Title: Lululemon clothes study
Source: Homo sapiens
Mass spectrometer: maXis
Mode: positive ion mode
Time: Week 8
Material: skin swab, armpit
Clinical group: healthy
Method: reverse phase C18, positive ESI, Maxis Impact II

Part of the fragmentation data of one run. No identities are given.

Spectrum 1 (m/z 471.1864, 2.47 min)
97.032 14
124.087 12
129.104 15
189.075 12
191.068 12
212.100 12
234.076 12
242.197 13
259.080 26
261.137 14
267.131 19
268.063 13
281.103 14
283.144 23
309.047 12
328.213 13
346.901 14
471.183 100

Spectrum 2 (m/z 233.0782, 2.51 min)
124.028 20
126.905 20
147.091 33
161.135 10
186.110 9
187.054 31
189.050 19
193.069 19
194.075 15
196.111 20
197.122 21
205.063 21
207.084 18
209.118 19
214.147 14
216.134 13
217.159 28
233.079 100

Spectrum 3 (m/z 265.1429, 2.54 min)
85.065 13
97.103 15
149.064 14
151.069 13
160.093 14
172.092 12
175.074 13
193.042 12
193.088 22
202.128 15
207.102 12
211.108 13
219.124 16
246.159 12
246.187 25
247.134 20
247.173 15
265.140 100

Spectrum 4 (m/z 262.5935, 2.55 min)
134.096 28
135.076 29
149.054 28
163.111 29
171.101 35
177.006 33
181.118 30
195.020 40
201.192 37
209.153 32
221.045 36
227.163 39
236.076 33
244.155 46
246.187 48
251.083 100
252.092 35
260.083 41

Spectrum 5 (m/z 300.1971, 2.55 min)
101.025 17
102.093 50
123.115 25
125.090 15
159.065 56
176.091 17
187.123 16
193.145 34
199.096 16
202.108 47
203.118 19
216.125 68
234.180 15
239.121 25
243.154 19
248.038 19
249.149 15
300.200 100

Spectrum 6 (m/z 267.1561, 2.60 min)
109.068 8
111.113 9
127.078 8
130.118 8
174.099 9
177.129 8
181.057 7
181.086 8
183.013 7
210.079 9
221.122 7
222.077 6
230.038 6
233.084 8
240.055 7
248.050 9
249.145 15
267.154 100

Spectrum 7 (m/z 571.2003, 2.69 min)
181.048 100
182.061 29
199.044 30
205.083 26
206.927 28
209.081 39
227.084 28
253.109 34
264.945 27
323.147 27
324.147 30
325.156 33
336.151 27
337.102 54
337.135 28
339.148 33
343.103 36
389.122 26

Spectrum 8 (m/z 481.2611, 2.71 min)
154.075 26
163.077 21
235.096 21
239.088 37
249.148 23
265.144 30
266.146 24
267.157 100
268.162 39
298.043 26
306.160 21
315.131 21
323.150 30
351.117 23
399.654 23
468.241 21
479.726 21
481.258 89

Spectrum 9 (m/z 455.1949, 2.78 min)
151.042 25
184.080 26
192.069 23
199.062 25
225.114 23
228.142 28
232.136 25
239.056 25
239.089 100
304.086 34
363.148 33
381.153 43
397.114 25
410.689 31
415.173 26
419.163 28
426.102 28
453.234 26

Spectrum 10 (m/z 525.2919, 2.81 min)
151.055 13
152.033 13
163.075 11
169.056 16
185.042 12
225.096 12
257.148 23
258.158 16
267.126 15
267.156 53
269.130 17
279.133 100
280.131 51
281.100 14
281.132 20
381.133 12
442.231 12
525.294 28

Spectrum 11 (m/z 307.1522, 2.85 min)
112.123 17
117.092 21
123.116 19
131.053 20
135.082 22
137.136 19
225.003 17
242.145 22
245.113 16
252.100 17
258.082 25
284.980 18
289.018 17
290.143 17
290.187 17
291.169 17
297.048 19
307.150 100

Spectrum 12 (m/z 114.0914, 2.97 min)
95.086 17
114.090 100

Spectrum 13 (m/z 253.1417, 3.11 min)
99.039 17
107.045 14
125.059 14
130.052 17
134.102 17
151.054 22
162.017 24
163.087 13
166.079 15
169.118 16
179.103 13
202.139 13
203.074 14
223.161 18
234.951 14
235.170 15
237.115 19
253.141 100

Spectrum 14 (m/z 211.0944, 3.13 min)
95.091 6
99.079 7
105.031 7
107.086 10
109.099 5
113.106 5
133.100 5
133.124 5
135.113 5
136.137 7
149.058 9
151.111 5
167.106 7
177.094 6
191.063 5
193.156 9
195.100 6
211.093 100

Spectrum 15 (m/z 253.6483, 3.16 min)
76.044 75
109.065 61
116.017 68
131.087 59
144.011 68
162.025 84
163.019 84
164.035 73
179.111 100
180.080 77
191.187 80
193.028 80
195.097 64
207.098 61
237.129 70
237.178 68
243.106 61
245.148 73

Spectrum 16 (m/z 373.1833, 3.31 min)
123.078 8
135.115 7
139.079 7
145.058 8
149.139 8
171.114 7
171.135 7
177.126 9
194.164 6
209.124 9
238.054 7
271.042 7
287.160 7
297.171 7
326.236 6
338.181 7
371.165 12
373.183 100

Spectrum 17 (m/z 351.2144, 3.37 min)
109.105 13
127.080 9
149.052 10
170.058 12
182.125 11
203.080 8
219.142 12
233.150 9
245.114 9
251.126 14
255.049 11
292.121 8
295.143 8
297.174 11
333.117 8
335.228 9
349.250 8
351.212 100

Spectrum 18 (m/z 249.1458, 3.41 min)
135.082 16
160.067 21
179.023 17
187.139 14
191.104 15
204.143 16
227.955 13
231.099 11
232.127 11
233.829 7
245.151 10
249.147 100

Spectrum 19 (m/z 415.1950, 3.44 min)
121.019 25
161.097 30
167.079 36
193.023 24
203.027 25
209.119 30
213.138 27
215.023 28
217.125 29
255.180 29
257.118 29
261.103 31
268.142 37
271.209 27
298.122 34
359.254 26
380.147 24
415.192 100

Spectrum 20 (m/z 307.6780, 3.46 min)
123.025 64
144.097 90
155.095 79
162.021 74
167.092 85
167.110 87
174.136 77
179.050 74
192.086 100
210.099 67
217.054 74
233.138 87
235.128 72
249.108 64
254.140 74
274.182 67
291.196 72
292.149 74

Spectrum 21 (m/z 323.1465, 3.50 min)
85.018 17
122.027 16
163.105 21
173.112 17
206.117 21
207.162 19
210.102 17
219.095 16
225.147 19
231.142 16
244.257 21
249.149 17
263.172 19
264.132 18
289.191 19
292.114 16
306.107 23
323.145 100

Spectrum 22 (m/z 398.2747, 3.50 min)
129.096 26
130.072 22
133.086 60
147.101 63
161.125 22
163.080 30
178.121 39
179.066 29
181.052 42
181.108 24
200.123 29
202.102 30
225.081 32
257.159 26
342.033 31
396.214 26
396.253 26
398.273 100

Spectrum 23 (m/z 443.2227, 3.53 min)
93.070 31
146.057 18
149.064 19
156.089 23
160.085 19
174.136 19
180.067 18
189.100 20
200.073 19
226.099 23
239.130 21
255.129 19
329.117 100
330.116 33
331.119 29
397.066 21
440.223 21
443.222 78

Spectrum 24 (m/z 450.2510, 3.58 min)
121.100 30
123.080 30
133.104 31
184.075 55
220.096 28
228.034 31
252.087 28
269.072 27
271.117 30
279.152 34
286.101 31
287.173 32
292.121 28
297.026 30
335.176 30
352.173 30
437.249 29
448.262 100

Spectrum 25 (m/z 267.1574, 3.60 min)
120.085 24
139.116 9
147.004 28
147.070 20
173.062 27
175.028 21
179.117 28
183.102 19
208.106 25
208.135 17
211.064 20
224.060 22
227.036 26
249.058 14
249.124 14
249.287 28
250.150 20
267.154 100

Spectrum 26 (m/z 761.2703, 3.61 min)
115.078 19
181.048 100
182.051 36
183.061 31
219.113 27
250.096 21
260.118 20
265.101 24
283.172 35
285.183 23
286.172 19
344.112 25
383.136 20
419.177 25
426.156 20
494.272 32
521.262 30
667.298 20

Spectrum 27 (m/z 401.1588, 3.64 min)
97.068 51
135.080 41
199.101 42
217.090 55
247.073 54
264.081 40
279.103 52
291.102 40
292.085 47
330.106 100
337.115 69
339.125 51
350.110 56
351.123 66
368.140 46
383.149 97
384.156 72
399.197 52

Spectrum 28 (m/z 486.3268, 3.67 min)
103.074 42
203.174 35
215.073 29
263.124 33
267.168 28
269.144 28
271.200 29
298.126 28
318.137 30
359.178 35
378.119 30
393.239 38
453.209 31
469.175 30
477.701 31
484.241 29
484.309 39
486.332 100

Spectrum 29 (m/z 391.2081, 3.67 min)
115.089 18
121.102 18
135.122 18
145.099 19
167.077 18
168.087 21
168.111 20
209.133 21
217.140 22
219.175 19
234.098 23
263.153 21
344.246 20
354.248 20
359.178 21
373.188 20
389.248 61
391.208 100

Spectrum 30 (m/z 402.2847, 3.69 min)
85.031 9
118.051 9
121.069 5
121.104 11
130.086 5
137.097 5
144.102 9
145.051 5
161.092 5
163.150 13
184.100 6
187.147 9
197.156 13
198.161 6
204.120 6
349.200 7
400.271 52
402.285 100

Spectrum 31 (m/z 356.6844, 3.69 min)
116.018 21
137.059 24
144.100 23
147.080 24
151.106 25
162.019 27
177.033 23
179.049 56
184.073 100
186.114 22
212.136 22
217.087 21
239.084 25
267.174 25
275.232 23
311.075 22
341.221 24
356.688 22

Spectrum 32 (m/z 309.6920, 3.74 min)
84.977 18
86.966 17
99.079 37
99.099 17
101.081 17
111.122 19
123.078 22
155.103 19
162.020 100
163.115 19
221.177 48
224.117 20
225.090 21
247.186 23
259.184 19
286.198 28
294.191 21
308.159 21

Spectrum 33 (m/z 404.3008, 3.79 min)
98.067 23
111.117 25
141.089 23
153.090 24
161.099 27
166.123 27
177.163 23
183.153 26
184.105 27
213.143 38
217.145 27
227.201 22
302.175 22
351.157 23
369.222 41
389.215 27
402.282 35
404.299 100

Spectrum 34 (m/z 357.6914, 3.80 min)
99.081 6
104.110 11
144.012 9
162.023 24
163.024 4
165.128 5
179.049 15
180.053 5
184.073 100
185.075 7
219.178 6
258.109 6
269.173 9
279.234 9
353.269 7
354.275 6
357.690 10

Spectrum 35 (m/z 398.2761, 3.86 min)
89.060 27
99.035 25
103.075 46
141.091 24
148.110 31
177.091 25
183.099 23
192.127 26
235.158 25
260.202 25
263.085 28
281.134 24
284.113 25
293.174 27
297.208 36
339.225 31
396.268 32
398.279 100

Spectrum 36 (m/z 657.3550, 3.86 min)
104.107 51
105.113 39
149.064 28
176.104 26
184.072 57
200.131 28
279.084 27
281.192 27
311.187 28
330.085 32
351.172 28
377.151 28
384.152 28
442.746 34
567.175 32
639.337 39
655.343 46
657.353 100

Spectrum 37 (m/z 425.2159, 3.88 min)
104.107 20
105.113 23
123.038 38
151.089 24
153.086 22
168.113 22
209.075 18
217.148 18
229.123 19
239.136 21
255.131 18
267.112 18
295.124 21
308.086 20
333.222 19
388.320 20
409.220 29
425.213 100

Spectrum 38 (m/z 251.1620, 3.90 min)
95.088 10
99.987 12
101.051 13
109.067 14
111.082 12
133.060 10
133.108 10
135.084 12
155.112 8
170.133 12
171.100 9
205.168 10
214.914 9
221.062 10
230.046 9
233.156 8
240.125 11
251.159 100

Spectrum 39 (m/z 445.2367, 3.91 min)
102.071 53
147.064 58
160.983 58
167.061 57
184.138 53
199.098 68
203.165 55
215.139 70
241.079 53
249.145 57
291.189 53
337.130 78
393.268 53
405.218 65
425.982 67
443.261 100
443.299 63
445.230 70

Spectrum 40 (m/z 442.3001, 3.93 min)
111.058 33
127.075 20
129.090 24
133.103 21
149.115 23
155.038 28
197.099 26
225.107 22
227.129 23
240.091 23
279.156 21
293.146 24
329.072 23
345.130 21
369.696 23
409.224 23
440.238 32
442.298 100

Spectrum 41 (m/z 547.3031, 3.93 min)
150.133 27
155.068 24
166.122 32
177.056 24
189.039 30
200.038 27
231.087 26
250.121 24
261.185 25
307.191 27
331.189 26
337.104 42
408.177 38
433.201 69
449.188 30
527.264 25
545.242 36
547.299 100

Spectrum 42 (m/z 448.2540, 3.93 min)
110.076 57
146.071 64
162.018 59
167.108 67
179.036 64
233.186 98
251.167 100
259.123 54
261.082 54
269.212 56
273.143 57
302.158 62
309.180 56
319.191 57
332.226 57
349.170 56
355.202 56
431.247 97

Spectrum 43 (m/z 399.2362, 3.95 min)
97.061 10
110.106 8
125.061 8
153.088 8
161.145 11
171.082 9
183.098 14
209.118 8
211.128 9
217.141 19
239.127 11
247.113 12
271.136 7
323.174 8
379.063 7
381.218 7
385.132 9
399.235 100

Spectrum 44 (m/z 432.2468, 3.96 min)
138.023 62
139.109 62
144.936 62
149.059 60
164.078 58
170.125 79
173.120 100
173.177 81
208.065 62
257.187 58
281.139 58
300.141 68
338.177 60
355.113 58
413.123 62
414.232 68
417.247 64
432.249 81

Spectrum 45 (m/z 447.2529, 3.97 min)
99.071 58
99.085 60
104.078 65
142.096 56
149.059 100
162.024 90
163.108 58
193.183 60
233.196 58
237.089 58
251.203 83
261.099 58
269.211 90
281.172 58
321.184 62
344.151 62
352.192 69
445.255 67

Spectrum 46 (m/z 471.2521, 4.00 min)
97.064 19
107.086 16
123.113 16
145.065 18
164.042 20
173.130 17
179.114 16
199.149 18
229.153 17
230.101 19
254.125 20
267.161 16
293.214 48
357.148 72
358.147 18
369.203 16
469.235 19
471.252 100

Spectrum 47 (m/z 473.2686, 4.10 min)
94.065 18
137.096 23
159.084 22
179.050 34
209.046 21
231.143 31
233.077 29
246.037 19
256.138 20
261.110 42
298.097 20
345.142 27
359.160 80
457.258 20
470.294 22
471.157 23
471.255 29
473.268 100

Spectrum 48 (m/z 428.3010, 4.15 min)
85.029 5
93.072 4
100.091 3
101.063 3
105.070 2
107.097 2
127.112 3
143.106 2
145.051 5
152.111 2
189.163 5
207.172 2
211.090 3
225.185 6
239.125 3
277.012 3
426.304 3
428.302 100

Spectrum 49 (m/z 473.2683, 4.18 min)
97.101 17
120.888 20
162.024 17
166.909 17
175.017 18
179.142 25
197.167 21
209.119 19
216.134 19
233.084 17
277.215 18
357.113 19
370.240 29
386.733 25
397.094 18
471.189 21
471.292 20
473.268 100

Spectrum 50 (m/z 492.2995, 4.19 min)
122.025 14
129.057 14
147.124 26
165.131 20
171.077 13
219.113 15
231.124 14
233.220 17
235.165 17
245.141 33
261.221 25
279.232 27
353.269 26
371.271 14
408.690 15
473.323 15
484.777 14
492.298 100

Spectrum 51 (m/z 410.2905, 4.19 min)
85.039 13
109.097 11
119.088 10
123.083 11
127.114 11
144.102 11
160.941 14
161.095 11
167.040 11
187.150 18
188.162 11
189.163 17
199.146 12
231.175 12
235.128 12
249.146 24
271.163 11
410.291 100

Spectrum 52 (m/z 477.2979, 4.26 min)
93.074 16
121.104 26
145.099 18
147.117 19
162.024 51
179.045 21
243.210 29
245.225 21
256.093 19
279.231 44
280.228 29
281.238 21
297.240 51
298.248 26
445.154 22
459.275 20
475.285 100
477.297 40

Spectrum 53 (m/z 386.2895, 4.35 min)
85.030 9
97.071 9
108.080 9
109.103 9
130.050 16
144.105 8
163.151 9
170.112 9
180.077 10
187.136 10
207.163 10
227.045 9
231.118 8
236.100 8
326.160 12
327.168 9
384.272 18
386.289 100

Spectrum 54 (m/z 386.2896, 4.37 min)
99.048 14
103.043 12
121.061 14
125.097 14
147.111 14
153.091 12
167.144 13
171.137 13
188.146 12
223.120 13
230.123 15
233.087 19
236.097 14
294.181 17
314.177 12
366.164 13
366.213 12
386.290 100

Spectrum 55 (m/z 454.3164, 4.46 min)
99.078 8
133.074 5
135.117 5
145.052 6
177.089 5
186.094 5
196.103 5
207.087 5
225.117 6
283.157 6
303.212 6
358.257 5
395.896 6
396.250 6
451.230 5
452.242 7
452.298 6
454.316 100

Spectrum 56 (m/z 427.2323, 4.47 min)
85.010 27
112.079 24
143.100 30
156.111 35
177.089 27
177.131 30
181.075 24
193.126 37
206.085 24
215.028 24
229.054 24
231.014 26
244.179 25
288.102 25
400.163 27
415.103 27
425.282 24
427.233 100

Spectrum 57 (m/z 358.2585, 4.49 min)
139.052 27
155.141 28
161.095 21
163.076 23
199.096 18
203.145 34
211.095 18
219.173 75
220.175 37
240.232 25
241.242 18
261.189 19
264.122 19
264.155 20
295.186 18
326.995 21
332.129 21
358.254 100

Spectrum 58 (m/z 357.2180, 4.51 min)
85.017 16
106.056 12
121.041 13
136.068 14
139.050 32
160.100 23
164.152 14
180.136 13
186.146 12
193.119 11
203.143 11
204.146 14
219.173 100
220.181 16
240.225 12
294.109 17
294.184 12
357.219 13

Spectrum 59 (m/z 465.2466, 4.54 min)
166.089 42
195.031 37
201.158 37
225.096 38
249.107 100
250.105 37
281.114 43
291.281 37
305.140 48
306.139 62
310.183 51
332.194 38
368.809 42
389.196 38
408.842 40
447.283 46
463.258 40
465.245 100

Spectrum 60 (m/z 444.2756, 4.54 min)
133.063 12
135.117 10
142.939 8
143.109 8
191.147 11
212.201 8
231.135 8
235.174 13
271.101 8
283.154 9
289.144 8
297.131 16
305.246 22
308.217 9
323.252 30
411.217 8
430.292 9
444.275 100

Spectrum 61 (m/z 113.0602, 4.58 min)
112.543 14
113.041 12
113.061 100
113.108 6

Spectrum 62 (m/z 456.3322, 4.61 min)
95.080 4
99.080 4
121.102 6
123.118 4
139.076 4
145.048 6
145.098 6
149.090 4
161.145 6
175.151 6
181.123 4
195.139 4
237.104 4
241.197 4
253.215 8
277.216 4
387.242 4
456.330 100

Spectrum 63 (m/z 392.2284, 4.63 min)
91.057 17
113.060 100
113.090 22
114.050 24
155.073 20
173.120 20
177.043 17
206.088 16
209.075 17
209.115 20
225.161 19
234.157 19
315.254 24
319.152 24
363.173 24
365.279 18
373.215 25
375.292 18

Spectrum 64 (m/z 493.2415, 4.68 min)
87.046 12
125.092 11
139.076 10
191.069 10
211.093 12
221.193 12
227.156 11
244.111 12
249.109 51
250.118 11
257.223 11
266.175 12
301.253 11
305.137 21
306.143 13
355.166 13
491.216 12
493.241 100

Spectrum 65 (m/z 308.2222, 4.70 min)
83.048 25
130.966 28
135.115 27
148.115 21
163.121 21
172.084 18
174.091 23
184.076 31
202.077 21
205.040 18
219.169 20
237.105 26
271.078 19
284.187 18
287.095 17
289.113 18
289.218 18
308.222 100

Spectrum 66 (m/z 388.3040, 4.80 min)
85.029 32
95.087 28
97.101 21
113.057 24
116.069 21
145.046 24
165.162 25
195.098 24
204.127 30
209.188 28
214.096 32
214.145 28
230.121 29
243.228 23
277.062 22
335.156 22
386.291 46
388.306 100

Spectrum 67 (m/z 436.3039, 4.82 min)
93.068 33
119.088 29
121.041 28
131.094 29
139.053 34
140.055 35
165.057 54
165.164 28
176.104 38
227.130 32
242.145 28
243.057 34
313.278 30
399.276 34
416.286 50
434.259 50
434.286 38
436.301 100

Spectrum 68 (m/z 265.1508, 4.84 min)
93.070 64
107.089 59
109.099 58
135.112 51
173.068 56
177.102 59
190.087 63
202.100 90
207.096 66
217.113 58
229.130 47
236.131 53
238.133 56
243.163 47
245.141 76
247.984 54
254.142 100
265.149 51

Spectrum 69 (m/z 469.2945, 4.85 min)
83.055 28
153.130 26
213.129 27
225.108 50
226.086 27
238.152 26
266.172 28
309.173 30
315.198 27
321.259 27
339.266 33
400.259 26
414.307 100
417.684 28
432.316 46
450.313 45
453.259 28
454.290 27

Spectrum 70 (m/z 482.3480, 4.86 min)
85.031 13
86.034 14
137.132 15
145.049 22
147.113 24
187.112 14
194.087 15
201.167 20
237.087 14
241.121 17
247.160 15
266.140 14
324.149 13
331.135 14
341.217 16
411.299 17
480.110 15
482.349 100

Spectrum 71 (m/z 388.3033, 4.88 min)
85.028 15
107.084 15
128.077 15
139.112 14
145.048 15
147.113 15
162.145 19
217.081 15
237.114 19
238.084 19
314.117 17
316.295 19
333.240 14
345.210 17
350.665 18
358.216 15
377.708 15
388.303 100

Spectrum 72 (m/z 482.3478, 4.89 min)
193.164 29
217.075 34
249.177 25
254.153 26
257.197 27
265.160 24
269.114 25
280.215 24
355.192 24
383.236 26
405.275 28
411.856 26
414.313 24
446.303 24
462.298 25
468.349 27
480.280 25
482.351 100

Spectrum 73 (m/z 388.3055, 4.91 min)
85.031 11
103.039 7
137.129 5
160.005 6
167.148 6
197.047 5
203.151 7
204.126 5
226.002 6
229.184 5
230.092 5
275.162 5
308.220 5
311.222 6
330.183 5
330.231 5
359.684 5
388.305 100

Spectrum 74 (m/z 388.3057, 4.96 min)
85.030 8
123.094 6
145.052 9
147.045 7
150.136 5
155.105 5
174.141 6
181.121 7
195.103 5
261.211 5
277.148 6
279.237 6
289.039 5
368.220 8
379.685 6
380.201 6
386.294 8
388.304 100
